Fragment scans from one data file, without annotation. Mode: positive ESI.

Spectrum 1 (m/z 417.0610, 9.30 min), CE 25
mz_values = { 405.495,400.432,394.044,346.923,334.023,318.028,316.013,314.034,306.029,300.019,296.023,292.012,288.018,279.994,278.034,272.023,264.018,260.023,256.004,246.007,241.106,236.023,223.096,218.012,206.772,200.002,197.780,195.050,189.123,174.082,126.091,124.071,105.868 };
intensity_values = { 3,4,6,4,44,5,33,11,79,5,15,4,100,4,15,8,11,41,5,17,11,31,8,16,3,10,3,5,6,4,5,4,4 };

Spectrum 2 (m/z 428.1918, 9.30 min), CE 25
mz_values = { 428.192,405.028,387.018,363.966,363.006,361.097,356.258,345.997,344.995,332.090,326.986,318.100,307.028,285.006,283.048,283.012,265.038,252.160,252.129,252.087,251.125,251.103,234.149,234.077,178.037,177.055,114.066,107.994 };
intensity_values = { 8,3,9,5,16,3,3,3,28,2,3,2,5,3,2,3,2,100,25,4,11,4,3,4,2,2,2,2 };

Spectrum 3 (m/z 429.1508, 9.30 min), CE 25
mz_values = { 414.026,388.020,361.746,346.001,330.991,316.711,285.007,262.989,253.176,253.163,253.142,253.106,253.094,253.071,252.991,252.979,252.159,241.075,236.023,235.133,216.161,215.059,193.086,190.967,175.076,167.115,133.065,130.050,114.066,107.049,83.919,83.890,77.884,77.030,70.065,61.040 };
intensity_values = { 2,2,2,2,2,2,3,2,2,3,16,3,3,2,3,4,2,3,3,3,2,2,100,2,5,2,29,4,3,2,2,2,1,2,2,15 };

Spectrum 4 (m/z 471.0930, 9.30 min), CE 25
mz_values = { 463.281,430.032,429.072,411.060,408.994,390.986,384.026,372.025,354.014,351.040,342.016,339.998,331.130,326.020,323.044,314.020,308.029,295.116,295.049,295.026,283.026,277.108,272.011,271.049,269.841,255.007,253.039,251.969,235.029,222.221,197.978,178.227,93.956,84.054,78.929,72.091 };
intensity_values = { 5,32,9,100,8,7,7,7,8,18,7,6,5,7,11,31,9,13,31,10,7,6,15,18,4,16,57,4,12,3,4,8,5,3,4,5 };

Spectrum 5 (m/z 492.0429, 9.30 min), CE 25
mz_values = { 461.850,411.178,384.191,328.029,323.023,305.756,305.012,304.991,299.027,298.024,287.001,281.016,280.013,274.042,262.990,262.967,253.144,244.980,241.049,226.837,223.040,213.193,172.068,135.038,108.918,61.040,58.929 };
intensity_values = { 3,2,2,3,20,3,100,3,5,4,76,3,4,6,6,4,2,4,4,1,3,2,3,2,2,6,3 };

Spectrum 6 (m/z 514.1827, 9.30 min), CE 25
mz_values = { 514.183,506.077,479.908,453.858,435.019,428.965,410.957,357.356,345.099,338.150,299.929,296.023,295.024,250.076,245.055,236.937,218.014,127.038,80.997 };
intensity_values = { 100,3,2,2,3,3,3,2,3,3,3,4,3,2,3,2,2,3,2 };

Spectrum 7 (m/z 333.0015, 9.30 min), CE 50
mz_values = { 328.697,298.065,283.254,253.044,243.108,236.008,235.832,219.904,207.013,204.997,201.894,200.893,199.027,187.046,178.227,154.837,152.042,125.936,119.882,116.966,107.049,93.070,86.096,84.959,84.044,81.070,72.080,62.982,58.973 };
intensity_values = { 3,3,3,100,4,3,3,4,25,8,3,3,8,11,8,2,3,2,3,6,5,4,4,3,4,5,4,14,2 };

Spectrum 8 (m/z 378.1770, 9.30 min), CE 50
mz_values = { 286.093,261.108,258.098,246.098,244.082,242.103,240.087,234.021,230.103,218.103,217.095,216.087,209.013,208.005,204.087,192.032,191.002,189.023,173.984,173.000,171.992,164.999,160.027,157.989,156.982,155.973,153.982,142.017,130.049,116.001,115.069,114.065,91.053,86.070,84.044,56.964 };
intensity_values = { 4,2,3,8,2,3,17,11,7,5,3,44,3,3,5,4,7,2,2,1,3,8,5,2,3,3,2,4,2,1,2,100,4,3,2,10 };

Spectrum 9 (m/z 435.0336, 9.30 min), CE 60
mz_values = { 265.039,259.189,259.002,258.186,254.993,254.034,253.996,252.988,250.002,246.008,238.001,236.993,236.023,235.985,234.977,233.985,229.052,218.013,217.975,211.795,207.991,197.012,185.012,179.995,162.991,162.055,144.981,104.049,97.028 };
intensity_values = { 2,1,2,1,2,1,34,2,2,1,2,10,9,100,2,2,1,3,3,1,1,1,1,17,1,5,1,1,2 };

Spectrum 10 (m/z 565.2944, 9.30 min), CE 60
mz_values = { 549.327,533.044,477.017,461.020,422.694,419.141,310.159,255.035,237.026,236.023,223.997,219.016,218.013,193.984,189.847,176.021,175.094,165.100,162.992,124.919,110.962,108.083,104.979,102.855,82.948,58.065 };
intensity_values = { 3,3,3,3,3,4,3,3,11,20,3,5,11,3,2,3,3,3,3,3,3,3,3,3,2,100 };

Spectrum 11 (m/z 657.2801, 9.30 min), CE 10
mz_values = { 657.281,639.008,627.701,610.752,578.728,577.013,559.827,481.093,403.098,366.141,178.226,162.016,125.032 };
intensity_values = { 100,5,6,4,6,5,5,7,5,10,12,5,3 };

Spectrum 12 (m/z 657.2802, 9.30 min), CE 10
mz_values = { 657.280,624.151,616.078,600.258,557.000,467.511,451.111,375.372,373.227,367.929,366.139,360.690,321.811,284.109,274.093,260.746,233.842,204.087,108.987,96.050,90.122,80.958,53.055 };
intensity_values = { 100,4,3,3,4,4,4,4,4,3,6,3,5,4,5,4,4,4,2,2,3,4,3 };

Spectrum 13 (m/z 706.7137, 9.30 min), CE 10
mz_values = { 618.580,582.140,575.660,575.159,574.657,574.162,573.659,567.175,443.104,287.097,265.116 };
intensity_values = { 3,1,15,60,100,3,1,2,13,1,4 };

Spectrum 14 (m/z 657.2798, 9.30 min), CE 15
mz_values = { 657.281,620.463,575.806,567.657,567.063,560.629,513.028,503.034,498.565,498.530,441.218,440.215,422.204,366.140,311.173,292.103,274.093,272.216,259.029,228.942,204.087,185.145,181.842,129.103,88.887 };
intensity_values = { 100,4,4,4,3,4,4,4,3,3,4,18,5,13,9,9,7,2,3,4,16,3,4,7,3 };

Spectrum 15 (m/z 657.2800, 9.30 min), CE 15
mz_values = { 657.280,441.216,440.213,422.205,416.451,366.140,311.353,311.172,292.103,274.093,235.261,228.737,217.826,204.087,129.102,77.042,72.062,60.930,53.058 };
intensity_values = { 100,3,15,5,2,6,2,4,5,7,2,3,3,10,3,2,3,2,1 };

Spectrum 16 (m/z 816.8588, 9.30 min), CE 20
mz_values = { 797.426,754.673,733.521,727.230,724.339,700.755,695.528,681.495,617.223,565.741,538.963,519.501,489.211,464.263,444.739,424.351,292.104,284.261,275.096,274.093,270.965,256.082,247.869,242.222,236.049,234.092,204.087,197.045,181.895,178.229,167.034,165.831,165.122,149.832,89.018,73.932 };
intensity_values = { 4,4,4,4,4,4,4,4,4,4,3,3,4,4,6,4,26,4,6,100,4,5,3,4,4,4,8,4,3,6,6,3,2,4,2,3 };

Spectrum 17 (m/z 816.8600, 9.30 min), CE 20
mz_values = { 726.767,666.374,656.585,655.757,513.685,497.371,448.869,444.738,382.359,342.751,325.879,325.215,320.659,293.107,292.104,275.255,275.096,274.093,256.081,232.083,215.056,204.087,197.045,168.165,167.035,126.055,121.029,101.105,83.078,52.900 };
intensity_values = { 3,3,3,2,4,3,4,8,3,3,3,3,3,3,24,3,7,100,5,3,4,11,5,3,5,4,4,2,3,4 };

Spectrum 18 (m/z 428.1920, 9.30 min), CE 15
mz_values = { 428.192,405.028,387.017,386.984,363.006,344.996,307.029,252.160,252.128,252.087,251.126 };
intensity_values = { 100,5,18,3,1,2,1,45,3,1,1 };

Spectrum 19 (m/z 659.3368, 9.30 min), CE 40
mz_values = { 637.851,625.515,523.931,470.815,347.689,308.994,295.024,289.064,254.903,253.933,253.045,236.165,231.904,218.154,181.178,157.889,97.937,88.045,74.962,70.065 };
intensity_values = { 3,3,3,3,3,3,7,3,3,2,4,100,3,12,2,3,1,3,3,4 };

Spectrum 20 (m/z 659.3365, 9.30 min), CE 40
mz_values = { 600.758,592.890,517.357,478.066,470.992,468.221,427.006,306.987,295.025,283.012,253.044,236.165,229.118,218.154,207.764,201.124,152.197,145.046,101.071,93.886,84.044,74.050,64.058,63.086,58.065 };
intensity_values = { 2,2,2,2,2,2,3,3,4,4,3,100,3,9,3,9,2,1,5,1,3,1,1,1,2 };

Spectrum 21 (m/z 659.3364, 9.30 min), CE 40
mz_values = { 617.928,617.359,588.394,585.439,539.930,501.208,440.741,380.991,378.669,295.023,247.732,236.164,232.986,218.154,201.123,200.911,193.176,177.046,101.071,77.093 };
intensity_values = { 5,4,5,5,4,5,5,6,5,14,4,100,6,18,6,5,5,3,11,3 };

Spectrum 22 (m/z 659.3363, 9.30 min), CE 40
mz_values = { 631.183,606.135,583.677,573.531,559.945,539.905,535.125,483.735,410.337,362.221,316.119,306.988,295.024,253.045,236.165,218.154,210.754,201.123,194.856,151.198,113.130,101.071,85.065,84.045 };
intensity_values = { 2,1,1,1,2,1,2,1,1,1,2,1,2,3,100,14,1,2,1,1,1,2,1,1 };

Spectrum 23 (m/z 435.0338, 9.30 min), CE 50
mz_values = { 283.049,280.011,277.996,265.039,263.980,259.063,258.185,254.034,253.996,250.001,247.027,246.007,241.052,238.001,236.994,236.023,235.985,234.988,233.985,218.012,217.975,179.995,162.055,97.028 };
intensity_values = { 1,1,3,2,1,4,2,2,31,3,1,2,2,5,9,9,100,1,1,3,2,3,4,1 };

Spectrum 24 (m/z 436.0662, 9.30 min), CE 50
mz_values = { 423.956,264.018,260.128,260.110,260.092,260.023,259.263,259.188,254.994,254.034,246.007,236.982,236.023,218.012,200.152,200.002,178.225,162.992,146.996,144.981,137.060,130.044,102.891 };
intensity_values = { 4,7,7,23,7,7,4,6,14,15,18,21,100,39,4,4,14,15,5,16,5,4,4 };

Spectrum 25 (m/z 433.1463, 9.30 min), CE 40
mz_values = { 419.181,399.340,294.732,275.021,275.006,269.034,263.993,263.081,262.990,258.186,258.002,245.070,244.979,213.007,199.028,191.059,181.017,179.071,169.031,158.995,151.076,149.024,137.060,131.047,130.923,98.984,85.102,84.960,71.086,61.040,57.070 };
intensity_values = { 2,2,1,4,2,2,2,5,4,4,2,2,3,4,3,4,3,4,1,2,3,5,55,2,1,4,2,3,3,100,4 };

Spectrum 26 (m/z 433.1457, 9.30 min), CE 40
mz_values = { 428.827,421.881,417.829,406.487,311.056,289.047,287.045,275.021,275.004,272.750,269.034,263.081,262.990,258.185,258.001,257.127,257.101,256.734,252.978,251.023,245.071,237.091,217.038,181.017,179.118,179.071,151.076,149.023,137.060,134.097,98.984,85.101,77.938,71.086,61.040,57.070 };
intensity_values = { 2,1,2,2,3,2,4,4,4,2,10,3,2,2,2,2,2,2,2,3,3,1,2,2,5,3,2,6,50,2,2,1,1,4,100,2 };

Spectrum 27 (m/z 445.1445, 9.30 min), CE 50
mz_values = { 423.344,327.201,291.740,269.186,253.083,212.031,209.080,191.070,178.227,177.054,163.075,159.033,153.028,149.060,147.044,145.028,132.132,131.049,123.044,105.930,61.040,59.067 };
intensity_values = { 3,2,3,8,3,2,6,11,12,14,4,3,4,100,10,17,3,23,13,2,48,3 };

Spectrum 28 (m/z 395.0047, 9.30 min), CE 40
mz_values = { 319.185,314.993,306.989,290.994,278.994,275.000,270.829,269.010,264.978,259.998,254.994,253.995,250.999,247.011,238.999,237.026,236.983,236.023,235.985,235.856,220.988,219.065,218.973,218.012,207.016,205.000,162.055,159.080,134.096,81.994 };
intensity_values = { 1,2,2,13,34,2,1,3,3,1,88,3,2,2,7,5,100,4,5,2,9,5,3,1,3,2,4,2,3,1 };

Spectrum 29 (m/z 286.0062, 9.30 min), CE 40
mz_values = { 281.001,262.991,252.911,231.055,224.060,222.044,222.022,220.097,219.055,217.039,213.043,202.015,201.044,199.076,199.028,199.006,184.005,183.033,181.018,180.995,176.098,174.092,165.995,163.008,144.081,137.060,134.013,125.060,116.002,91.055,89.060,85.029,77.022,74.024,73.029,56.049 };
intensity_values = { 5,4,4,2,2,5,2,5,2,54,2,12,17,4,100,2,16,3,12,5,2,11,2,2,2,2,7,5,2,8,2,4,2,4,2,3 };

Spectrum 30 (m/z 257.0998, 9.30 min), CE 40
mz_values = { 251.995,248.000,233.985,233.061,226.039,220.029,215.974,211.181,211.087,208.028,205.990,201.061,190.018,187.979,183.092,179.039,159.117,142.982,142.018,137.060,131.085,126.838,125.023,119.085,116.071,108.045,105.070,98.097,93.070,91.054,89.039,88.076,84.081,70.065,57.070,56.965 };
intensity_values = { 32,2,100,1,2,1,15,3,3,6,2,1,2,5,2,1,1,2,1,3,1,1,2,1,1,1,1,4,1,1,2,1,1,1,1,3 };

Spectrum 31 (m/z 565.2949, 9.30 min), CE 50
mz_values = { 553.736,492.772,484.820,413.452,389.181,383.861,382.207,330.137,312.127,292.090,254.034,246.007,237.027,236.165,236.023,218.012,162.055,139.039,121.880,110.041,109.046,79.940,70.989,58.065 };
intensity_values = { 3,3,3,2,3,3,3,9,3,2,4,4,10,7,21,7,3,3,3,3,3,2,3,100 };

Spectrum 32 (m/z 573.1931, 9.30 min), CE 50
mz_values = { 310.085,309.082,307.086,291.071,289.076,281.087,266.096,265.092,264.071,263.096,263.077,260.039,259.075,247.081,242.096,242.076,241.092,224.066,216.060,210.041,196.025,196.008,192.031,191.040,173.029,164.020,163.045,146.010,144.080,138.005,119.994,116.001,91.053,70.064,62.981,60.957 };
intensity_values = { 2,29,8,4,2,2,8,100,3,9,2,8,4,4,2,8,33,8,2,2,2,2,2,7,8,3,5,3,3,2,3,3,6,2,3,2 };

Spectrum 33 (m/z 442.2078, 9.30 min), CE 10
mz_values = { 442.207,266.175,232.986 };
intensity_values = { 100,1,2 };

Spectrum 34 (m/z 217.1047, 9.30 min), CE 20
mz_values = { 217.105 };
intensity_values = { 100 };

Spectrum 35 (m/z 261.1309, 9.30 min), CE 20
mz_values = { 261.131 };
intensity_values = { 100 };

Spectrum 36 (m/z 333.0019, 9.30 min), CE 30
mz_values = { 333.002,269.040,253.045,243.109,230.029,176.066,157.032,62.982 };
intensity_values = { 5,1,100,2,3,2,2,3 };

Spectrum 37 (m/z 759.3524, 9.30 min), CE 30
mz_values = { 753.575,661.459,604.061,530.958,529.548,450.807,424.509,404.424,403.986,340.965,265.734,236.165,232.986,231.221,218.154,216.196,216.162,208.242,198.866,184.037,182.955,157.114,151.081,130.133,127.902,122.971,117.029,104.103 };
intensity_values = { 2,2,2,2,2,2,2,2,4,2,2,100,3,2,6,2,2,2,2,14,1,1,2,2,2,2,1,2 };

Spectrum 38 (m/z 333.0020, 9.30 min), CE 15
mz_values = { 333.002,315.093,292.036,287.098,273.065,269.040,268.960,253.045,230.029,176.066,157.086,157.032 };
intensity_values = { 100,1,1,3,1,2,1,37,2,1,1,2 };

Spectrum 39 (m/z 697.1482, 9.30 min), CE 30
mz_values = { 651.848,590.068,577.560,468.281,460.374,437.214,427.730,397.342,363.083,360.069,345.073,306.125,303.051,290.237,213.076,184.037,165.073,162.055,154.167,104.128,52.037 };
intensity_values = { 2,1,2,2,2,1,2,2,3,8,4,1,2,1,2,100,1,4,2,1,1 };

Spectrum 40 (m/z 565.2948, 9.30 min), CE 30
mz_values = { 451.047,389.177,389.019,373.906,353.792,335.027,334.025,330.137,316.013,306.028,289.021,288.018,271.835,260.023,255.039,236.165,236.023,235.770,232.985,218.154,103.008,98.860,95.132,80.969,69.078,66.902,58.065 };
intensity_values = { 3,4,6,4,3,6,5,21,6,5,5,5,3,4,3,100,6,3,4,4,2,4,2,2,3,2,5 };

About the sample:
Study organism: Homo sapiens
Title: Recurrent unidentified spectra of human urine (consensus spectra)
